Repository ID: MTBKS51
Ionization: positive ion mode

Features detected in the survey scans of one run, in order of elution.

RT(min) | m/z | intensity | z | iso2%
16.49 | 599.490 | 9.1e1 | - | -
16.49 | 747.575 | 7.2e1 | - | -
16.49 | 462.390 | 7.0e1 | - | -
16.49 | 834.624 | 6.8e1 | - | -
16.49 | 486.382 | 6.0e1 | - | -
16.49 | 661.605 | 5.8e1 | - | -
16.49 | 716.698 | 3.7e1 | - | -
16.49 | 432.344 | 3.7e1 | - | -
16.50 | 501.399 | 1.2e2 | - | -
16.50 | 495.449 | 1.1e2 | - | -
16.50 | 533.456 | 8.8e1 | - | -
16.50 | 469.355 | 7.5e1 | - | -
16.50 | 429.310 | 7.3e1 | - | -
16.50 | 433.345 | 7.3e1 | - | -
16.50 | 381.317 | 6.1e1 | - | -
16.50 | 690.676 | 6.1e1 | - | -
16.50 | 743.581 | 4.0e1 | - | -
16.51 | 685.527 | 1.3e2 | - | -
16.51 | 543.440 | 1.3e2 | - | -
16.51 | 423.351 | 1.2e2 | - | -
16.51 | 545.449 | 1.2e2 | - | -
16.51 | 746.562 | 1.1e2 | - | -
16.51 | 684.570 | 1.1e2 | - | -
16.51 | 636.623 | 1.0e2 | - | -
16.51 | 544.457 | 7.8e1 | - | -
16.51 | 765.515 | 6.4e1 | - | -
16.51 | 609.604 | 6.2e1 | - | -
16.51 | 630.464 | 5.5e1 | - | -
16.51 | 472.372 | 5.3e1 | - | -
16.51 | 215.120 | 4.3e1 | - | -
16.51 | 772.618 | 3.6e1 | - | -
16.51 | 477.399 | 1.3e2 | - | -
16.51 | 749.539 | 1.3e2 | - | -
16.51 | 546.478 | 1.1e2 | - | -
16.51 | 366.310 | 1.1e2 | - | -
16.51 | 492.423 | 1.0e2 | - | -
16.51 | 602.554 | 8.6e1 | - | -
16.51 | 644.592 | 7.7e1 | - | -
16.51 | 402.288 | 5.0e1 | - | -
16.52 | 749.532 | 1.3e2 | 1 | -
16.52 | 459.347 | 1.3e2 | - | -
16.52 | 562.517 | 1.3e2 | - | -
16.52 | 469.428 | 7.7e1 | - | -
16.52 | 389.285 | 5.2e1 | - | -
16.52 | 759.592 | 5.0e1 | - | -
16.52 | 365.286 | 4.8e1 | - | -
16.53 | 634.607 | 1.2e2 | - | -
16.53 | 628.525 | 1.2e2 | - | -
16.53 | 453.401 | 1.1e2 | - | -
16.53 | 758.597 | 8.7e1 | - | -
16.53 | 671.558 | 8.7e1 | - | -
16.53 | 421.346 | 8.5e1 | - | -
16.53 | 686.535 | 7.8e1 | - | -
16.53 | 652.665 | 5.9e1 | - | -
16.53 | 420.350 | 4.9e1 | - | -
16.53 | 663.640 | 4.7e1 | - | -
16.53 | 679.425 | 3.5e1 | - | -
16.53 | 684.192 | 3.4e1 | - | -
16.54 | 379.301 | 1.3e2 | - | -
16.54 | 521.463 | 1.2e2 | - | -
16.54 | 515.416 | 1.2e2 | - | -
16.54 | 584.484 | 1.1e2 | - | -
16.54 | 714.570 | 1.0e2 | - | -
16.54 | 659.515 | 9.9e1 | - | -
16.54 | 586.456 | 9.8e1 | - | -
16.54 | 490.406 | 8.0e1 | - | -
16.54 | 676.644 | 7.8e1 | - | -
16.54 | 715.568 | 7.7e1 | - | -
16.54 | 421.342 | 7.4e1 | - | -
16.54 | 533.362 | 6.0e1 | - | -
16.54 | 355.292 | 5.7e1 | - | -
16.54 | 413.277 | 5.0e1 | - | -
16.55 | 559.454 | 1.0e2 | - | -
16.55 | 437.376 | 1.0e2 | - | -
16.55 | 627.518 | 9.9e1 | - | -
16.55 | 622.616 | 8.8e1 | - | -
16.55 | 540.439 | 8.6e1 | - | -
16.55 | 502.411 | 7.9e1 | - | -
16.55 | 575.510 | 7.4e1 | - | -
16.55 | 721.472 | 6.3e1 | - | -
16.55 | 403.299 | 6.1e1 | - | -
16.55 | 725.612 | 4.7e1 | - | -
16.55 | 710.613 | 4.5e1 | - | -
16.55 | 382.329 | 4.2e1 | - | -
16.55 | 139.985 | 3.0e1 | - | -
16.56 | 513.407 | 1.2e2 | - | -
16.56 | 697.582 | 6.7e1 | - | -
16.56 | 102.087 | 6.4e1 | - | -
16.56 | 747.564 | 5.8e1 | - | -
16.56 | 791.593 | 5.1e1 | - | -
16.56 | 688.489 | 4.9e1 | - | -
16.56 | 556.571 | 3.9e1 | - | -
16.57 | 669.547 | 7.1e1 | - | -
16.57 | 512.507 | 6.8e1 | - | -
16.57 | 699.578 | 6.4e1 | - | -
16.57 | 102.090 | 4.7e1 | - | -
16.57 | 358.258 | 3.7e1 | - | -
16.57 | 705.507 | 1.3e2 | 1 | -
16.57 | 450.384 | 9.0e1 | - | -
16.57 | 411.355 | 8.9e1 | - | -
16.57 | 575.432 | 8.7e1 | - | -
16.57 | 663.478 | 7.8e1 | - | -
16.57 | 476.395 | 7.3e1 | - | -
16.57 | 403.291 | 6.0e1 | - | -
16.57 | 353.285 | 4.5e1 | - | -
16.58 | 601.486 | 1.3e2 | - | -
16.58 | 535.461 | 1.2e2 | - | -
16.58 | 366.314 | 9.5e1 | - | -
16.58 | 273.161 | 7.6e1 | - | -
16.58 | 647.507 | 5.8e1 | - | -
16.58 | 353.277 | 3.2e1 | - | -
16.59 | 626.524 | 1.2e2 | - | -
16.59 | 548.495 | 1.2e2 | - | -
16.59 | 520.458 | 1.1e2 | - | -
16.59 | 735.453 | 9.6e1 | - | -
16.59 | 511.396 | 7.6e1 | - | -
16.59 | 674.639 | 6.2e1 | - | -
16.59 | 677.465 | 5.5e1 | - | -
16.59 | 721.486 | 4.9e1 | - | -
16.59 | 837.595 | 4.8e1 | - | -
16.59 | 621.399 | 3.2e1 | - | -
16.60 | 591.494 | 1.3e2 | - | -
16.60 | 586.475 | 1.3e2 | - | -
16.60 | 651.541 | 7.5e1 | - | -
16.60 | 630.480 | 7.4e1 | - | -
16.60 | 760.568 | 4.6e1 | - | -
16.61 | 491.413 | 1.3e2 | - | -
16.61 | 670.559 | 1.3e2 | - | -
16.61 | 426.386 | 6.5e1 | - | -
16.61 | 662.487 | 6.3e1 | - | -
16.62 | 667.192 | 1.1e2 | 1 | 68
16.62 | 492.431 | 1.0e2 | - | -
16.62 | 655.540 | 9.7e1 | - | -
16.62 | 706.701 | 5.0e1 | - | -
16.62 | 558.463 | 8.9e1 | - | -
16.62 | 630.575 | 8.4e1 | - | -
16.62 | 688.655 | 5.5e1 | - | -
16.62 | 389.275 | 5.1e1 | - | -
16.62 | 385.283 | 5.1e1 | - | -
16.62 | 369.310 | 4.9e1 | - | -
16.62 | 395.331 | 4.5e1 | - | -
16.62 | 704.695 | 4.3e1 | - | -
16.62 | 398.361 | 4.1e1 | - | -
16.63 | 473.364 | 1.2e2 | - | -
16.63 | 620.599 | 1.1e2 | - | -
16.63 | 425.366 | 1.1e2 | - | -
16.63 | 478.417 | 1.0e2 | - | -
16.63 | 664.653 | 8.7e1 | - | -
16.63 | 596.601 | 8.1e1 | - | -
16.63 | 678.664 | 7.4e1 | - | -
16.63 | 434.360 | 5.2e1 | - | -
16.63 | 431.321 | 4.8e1 | - | -
16.64 | 496.439 | 1.3e2 | - | -
16.64 | 582.487 | 1.3e2 | - | -
16.64 | 583.493 | 1.3e2 | - | -
16.64 | 603.512 | 1.3e2 | - | -
16.64 | 508.457 | 1.2e2 | - | -
16.64 | 368.304 | 6.1e1 | - | -
16.64 | 730.593 | 5.7e1 | - | -
16.64 | 750.531 | 3.6e1 | - | -
16.65 | 599.488 | 1.2e2 | - | -
16.65 | 598.512 | 8.6e1 | - | -
16.65 | 516.420 | 7.1e1 | - | -
16.65 | 426.394 | 5.6e1 | - | -
16.65 | 389.280 | 4.6e1 | - | -
16.65 | 787.292 | 4.3e1 | - | -
16.65 | 444.333 | 4.2e1 | - | -
16.65 | 345.236 | 3.7e1 | - | -
16.66 | 513.413 | 1.2e2 | - | -
16.66 | 670.568 | 1.1e2 | - | -
16.66 | 464.403 | 1.0e2 | - | -
16.66 | 744.572 | 9.4e1 | - | -
16.66 | 448.369 | 8.2e1 | - | -
16.66 | 671.546 | 7.6e1 | - | -
16.66 | 712.599 | 7.3e1 | - | -
16.67 | 587.484 | 1.3e2 | - | -
16.67 | 527.431 | 1.2e2 | - | -
16.67 | 643.526 | 9.6e1 | - | -
16.67 | 685.566 | 8.2e1 | - | -
16.67 | 650.634 | 8.1e1 | - | -
16.67 | 567.457 | 8.0e1 | - | -
16.67 | 660.485 | 5.2e1 | - | -
16.67 | 675.629 | 4.6e1 | - | -
16.67 | 497.379 | 4.6e1 | - | -
16.67 | 498.493 | 4.5e1 | - | -
16.67 | 680.693 | 4.0e1 | - | -
16.67 | 677.658 | 3.8e1 | - | -
16.68 | 606.578 | 1.3e2 | - | -
16.68 | 559.464 | 1.2e2 | - | -
16.68 | 582.580 | 8.6e1 | - | -
16.68 | 471.369 | 7.1e1 | - | -
16.68 | 595.589 | 6.3e1 | - | -
16.68 | 412.371 | 5.0e1 | - | -
16.68 | 793.557 | 5.0e1 | - | -
16.68 | 802.612 | 3.5e1 | - | -
16.68 | 424.364 | 1.3e2 | - | -
16.68 | 467.412 | 1.2e2 | - | -
16.68 | 541.441 | 1.1e2 | - | -
16.68 | 453.401 | 9.9e1 | - | -
16.68 | 684.582 | 9.5e1 | - | -
16.68 | 518.447 | 9.5e1 | - | -
16.68 | 419.343 | 8.5e1 | - | -
16.68 | 705.529 | 7.8e1 | - | -
16.68 | 367.303 | 7.3e1 | - | -
16.68 | 623.616 | 6.5e1 | - | -
16.68 | 427.390 | 4.8e1 | - | -
16.69 | 437.370 | 1.4e2 | - | -
16.69 | 507.449 | 1.3e2 | - | -
16.69 | 436.375 | 1.3e2 | - | -
16.69 | 519.451 | 1.1e2 | - | -
16.69 | 646.601 | 1.0e2 | - | -
16.69 | 506.447 | 9.8e1 | - | -
16.69 | 641.525 | 8.7e1 | - | -
16.69 | 471.359 | 8.0e1 | - | -
16.69 | 354.285 | 6.4e1 | - | -
16.69 | 427.385 | 6.0e1 | - | -
16.69 | 675.515 | 5.6e1 | - | -
16.69 | 420.356 | 5.2e1 | - | -
16.69 | 470.450 | 5.1e1 | - | -
16.69 | 760.571 | 5.0e1 | - | -
16.69 | 799.600 | 4.9e1 | - | -
16.69 | 755.617 | 4.3e1 | - | -
16.69 | 702.685 | 3.7e1 | - | -
16.69 | 113.131 | 3.3e1 | - | -
16.69 | 570.591 | 3.1e1 | - | -
16.70 | 450.390 | 1.2e2 | - | -
16.70 | 429.236 | 1.1e2 | - | -
16.70 | 618.578 | 1.1e2 | - | -
16.70 | 411.357 | 8.1e1 | - | -
16.70 | 397.332 | 7.7e1 | - | -
16.70 | 805.563 | 7.7e1 | - | -
16.70 | 476.404 | 7.3e1 | - | -
16.70 | 457.338 | 7.2e1 | - | -
16.70 | 402.287 | 6.0e1 | - | -
16.70 | 291.246 | 5.8e1 | - | -
16.70 | 460.359 | 5.5e1 | - | -
16.70 | 217.104 | 5.3e1 | - | -
16.70 | 772.603 | 5.2e1 | - | -
16.71 | 548.492 | 1.2e2 | - | -
16.71 | 555.455 | 1.0e2 | - | -
16.71 | 533.464 | 9.5e1 | - | -
16.71 | 394.326 | 8.3e1 | - | -
16.71 | 783.577 | 8.1e1 | - | -
16.71 | 655.552 | 8.1e1 | - | -
16.71 | 500.403 | 5.9e1 | - | -
16.71 | 784.590 | 5.7e1 | - | -
16.71 | 456.429 | 5.5e1 | - | -
16.72 | 550.516 | 1.3e2 | - | -
16.72 | 620.581 | 1.2e2 | - | -
16.72 | 579.537 | 1.0e2 | - | -
16.72 | 653.533 | 8.2e1 | - | -
16.72 | 489.330 | 6.8e1 | - | -
16.72 | 669.546 | 6.4e1 | - | -
16.72 | 554.439 | 6.1e1 | - | -
16.72 | 355.294 | 5.1e1 | - | -
16.72 | 497.373 | 4.6e1 | - | -
16.73 | 424.360 | 1.3e2 | - | -
16.73 | 561.463 | 1.3e2 | - | -
16.73 | 473.368 | 1.2e2 | - | -
16.73 | 633.582 | 9.0e1 | - | -
16.73 | 457.347 | 7.2e1 | - | -
16.73 | 690.681 | 6.5e1 | - | -
16.73 | 590.550 | 1.2e2 | - | -
16.73 | 560.488 | 1.1e2 | - | -
16.73 | 433.345 | 8.0e1 | - | -
16.73 | 408.357 | 6.2e1 | - | -
16.73 | 382.327 | 3.7e1 | - | -
16.74 | 584.490 | 1.1e2 | - | -
16.74 | 394.318 | 1.1e2 | - | -
16.74 | 422.357 | 8.3e1 | - | -
16.74 | 667.551 | 8.2e1 | - | -
16.74 | 511.388 | 7.2e1 | - | -
16.74 | 474.382 | 7.0e1 | - | -
16.74 | 638.645 | 7.0e1 | - | -
16.74 | 699.577 | 6.6e1 | - | -
16.74 | 431.328 | 4.6e1 | - | -
16.75 | 534.478 | 1.2e2 | - | -
16.75 | 584.479 | 1.1e2 | - | -
16.75 | 554.545 | 1.0e2 | - | -
16.75 | 415.291 | 9.6e1 | - | -
16.75 | 525.416 | 9.5e1 | - | -
16.75 | 664.649 | 8.9e1 | - | -
16.75 | 683.572 | 7.1e1 | - | -
16.75 | 553.542 | 6.1e1 | - | -
16.75 | 472.361 | 4.6e1 | - | -
16.75 | 716.694 | 4.1e1 | - | -
16.76 | 571.469 | 1.3e2 | - | -
16.76 | 501.403 | 1.2e2 | - | -
16.76 | 632.580 | 1.2e2 | - | -
16.76 | 599.485 | 1.0e2 | - | -
16.76 | 546.475 | 9.5e1 | - | -
16.76 | 598.525 | 8.2e1 | - | -
16.76 | 403.296 | 7.2e1 | - | -
16.76 | 381.313 | 6.9e1 | - | -
16.76 | 526.522 | 6.1e1 | - | -
16.76 | 368.300 | 5.3e1 | - | -
16.77 | 640.545 | 9.6e1 | - | -
16.77 | 610.604 | 8.9e1 | - | -
16.77 | 611.494 | 8.3e1 | - | -
16.77 | 471.363 | 7.7e1 | - | -
16.77 | 674.644 | 6.2e1 | - | -
16.77 | 790.589 | 6.0e1 | - | -
16.77 | 514.504 | 3.7e1 | - | -
16.78 | 522.480 | 1.2e2 | - | -
16.78 | 593.567 | 9.2e1 | - | -
16.78 | 651.563 | 9.1e1 | - | -
16.78 | 539.525 | 6.5e1 | - | -
16.78 | 377.292 | 6.4e1 | - | -
16.78 | 747.574 | 5.9e1 | - | -
16.78 | 215.122 | 4.6e1 | - | -
16.78 | 365.277 | 3.9e1 | - | -
16.78 | 383.326 | 3.8e1 | - | -
16.78 | 639.653 | 3.1e1 | - | -
16.78 | 322.289 | 3.0e1 | - | -
16.79 | 608.597 | 1.2e2 | - | -
16.79 | 466.409 | 1.1e2 | - | -
16.79 | 744.577 | 8.9e1 | 1 | -
16.79 | 702.670 | 4.8e1 | - | -
16.79 | 603.508 | 1.3e2 | - | -
16.79 | 537.480 | 1.2e2 | - | -
16.79 | 585.482 | 1.1e2 | - | -
16.79 | 650.636 | 1.0e2 | - | -
16.79 | 415.299 | 1.0e2 | - | -
16.79 | 532.454 | 9.4e1 | - | -
16.79 | 443.330 | 8.9e1 | - | -
16.79 | 436.367 | 8.2e1 | - | -
16.79 | 627.188 | 6.1e1 | - | -
16.79 | 772.595 | 5.4e1 | - | -
16.79 | 834.599 | 3.0e1 | - | -
16.80 | 552.533 | 1.2e2 | - | -
16.80 | 607.551 | 1.2e2 | - | -
16.80 | 555.447 | 1.0e2 | - | -
16.80 | 629.516 | 9.8e1 | - | -
16.80 | 684.584 | 9.5e1 | - | -
16.80 | 685.568 | 7.8e1 | - | -
16.80 | 514.419 | 7.3e1 | - | -
16.80 | 925.269 | 5.3e1 | 1 | 67
16.80 | 924.260 | 5.0e1 | - | -
16.80 | 725.589 | 4.5e1 | - | -
16.80 | 654.202 | 3.9e1 | - | -
16.81 | 507.442 | 1.3e2 | - | -
16.81 | 455.396 | 1.3e2 | - | -
16.81 | 588.525 | 1.1e2 | - | -
16.81 | 670.562 | 1.0e2 | - | -
16.81 | 516.430 | 7.7e1 | - | -
16.81 | 408.355 | 7.1e1 | - | -
16.81 | 729.592 | 5.3e1 | - | -
16.81 | 833.237 | 4.7e1 | - | -
16.81 | 359.231 | 4.6e1 | - | -
16.82 | 642.546 | 1.2e2 | - | -
16.82 | 657.541 | 1.1e2 | - | -
16.82 | 273.164 | 8.6e1 | - | -
16.82 | 671.563 | 8.4e1 | - | -
16.82 | 433.340 | 7.8e1 | - | -
16.82 | 676.657 | 7.1e1 | - | -
16.82 | 688.653 | 7.0e1 | - | -
16.82 | 678.662 | 6.7e1 | - | -
16.82 | 369.310 | 5.6e1 | - | -
16.82 | 704.688 | 4.6e1 | - | -
16.82 | 702.690 | 4.2e1 | - | -
16.83 | 451.386 | 1.3e2 | - | -
16.83 | 480.424 | 1.2e2 | - | -
16.83 | 622.606 | 1.2e2 | - | -
16.83 | 424.366 | 1.2e2 | - | -
16.83 | 568.570 | 9.8e1 | - | -
16.83 | 630.583 | 8.9e1 | - | -
16.83 | 728.597 | 8.5e1 | - | -
16.83 | 615.166 | 6.2e1 | - | -
16.84 | 512.411 | 1.3e2 | - | -
16.84 | 379.299 | 1.3e2 | - | -
16.84 | 634.610 | 1.2e2 | - | -
16.84 | 439.382 | 8.5e1 | - | -
16.84 | 654.557 | 8.5e1 | - | -
16.84 | 540.428 | 7.7e1 | - | -
16.84 | 624.627 | 7.1e1 | - | -
16.84 | 705.517 | 6.8e1 | - | -
16.84 | 689.512 | 5.0e1 | - | -
16.84 | 458.354 | 4.0e1 | - | -
16.84 | 774.594 | 3.9e1 | - | -
16.84 | 595.492 | 9.4e1 | - | -
16.84 | 394.334 | 8.4e1 | - | -
16.84 | 448.371 | 7.5e1 | - | -
16.84 | 381.318 | 7.4e1 | - | -
16.84 | 685.557 | 7.1e1 | - | -
16.84 | 611.624 | 4.4e1 | - | -
16.84 | 651.663 | 3.3e1 | - | -
16.85 | 515.415 | 1.3e2 | - | -
16.85 | 555.456 | 1.2e2 | - | -
16.85 | 629.521 | 1.2e2 | - | -
16.85 | 545.457 | 1.2e2 | - | -
16.85 | 530.441 | 9.5e1 | - | -
16.85 | 701.568 | 9.3e1 | - | -
16.85 | 371.297 | 9.0e1 | - | -
16.85 | 411.356 | 8.0e1 | - | -
16.85 | 749.547 | 5.5e1 | - | -
16.85 | 732.701 | 3.8e1 | - | -
16.86 | 534.477 | 1.1e2 | - | -
16.86 | 464.398 | 1.0e2 | - | -
16.86 | 558.466 | 1.0e2 | - | -
16.86 | 544.454 | 9.8e1 | - | -
